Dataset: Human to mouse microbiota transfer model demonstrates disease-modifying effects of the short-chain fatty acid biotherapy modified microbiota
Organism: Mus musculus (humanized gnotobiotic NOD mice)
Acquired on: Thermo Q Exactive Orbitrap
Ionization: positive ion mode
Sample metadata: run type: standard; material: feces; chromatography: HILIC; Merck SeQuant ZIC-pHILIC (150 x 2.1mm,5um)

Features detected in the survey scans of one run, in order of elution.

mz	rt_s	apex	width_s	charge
130.0865	406	3.1e5	10	-
173.1289	406	1.5e5	9	-
526.3743	406	1.4e5	19	-
227.1395	406	1.3e5	14	-
127.0392	406	1.0e5	4	-
275.1755	406	9.2e4	7	-
228.1233	407	3.9e5	7	-
272.1859	407	2.7e5	9	-
155.0708	407	2.4e5	6	-
127.0757	407	1.8e5	7	-
166.1077	407	1.6e5	6	-
226.1806	407	1.4e5	17	-
224.0918	407	1.2e5	21	-
314.1804	407	1.2e5	11	-
230.1026	407	1.1e5	15	-
187.1082	407	1.1e5	20	-
216.0497	407	1.1e5	4	-
171.0644	407	1.0e5	11	-
232.1184	407	1.0e5	9	-
199.0966	407	9.3e4	7	-
213.1129	407	8.3e4	7	-
132.1022	408	3.7e5	6	-
266.1250	408	1.8e5	6	-
125.0712	408	1.4e5	13	-
187.0603	408	1.4e5	5	-
121.0513	408	1.4e5	14	-
124.0872	408	1.0e5	10	-
132.0659	408	9.1e4	8	-
210.1128	408	9.0e4	10	-
252.1588	408	7.7e4	14	-
372.2497	409	2.8e5	8	-
122.0438	409	2.2e5	12	-
172.0972	409	2.0e5	11	-
326.2180	409	1.9e5	10	-
394.1901	409	1.6e5	6	-
317.1539	409	1.2e5	11	-
235.0807	409	1.2e5	30	-
332.2586	409	1.1e5	10	-
114.0551	409	1.1e5	18	-
213.1239	409	1.1e5	30	-
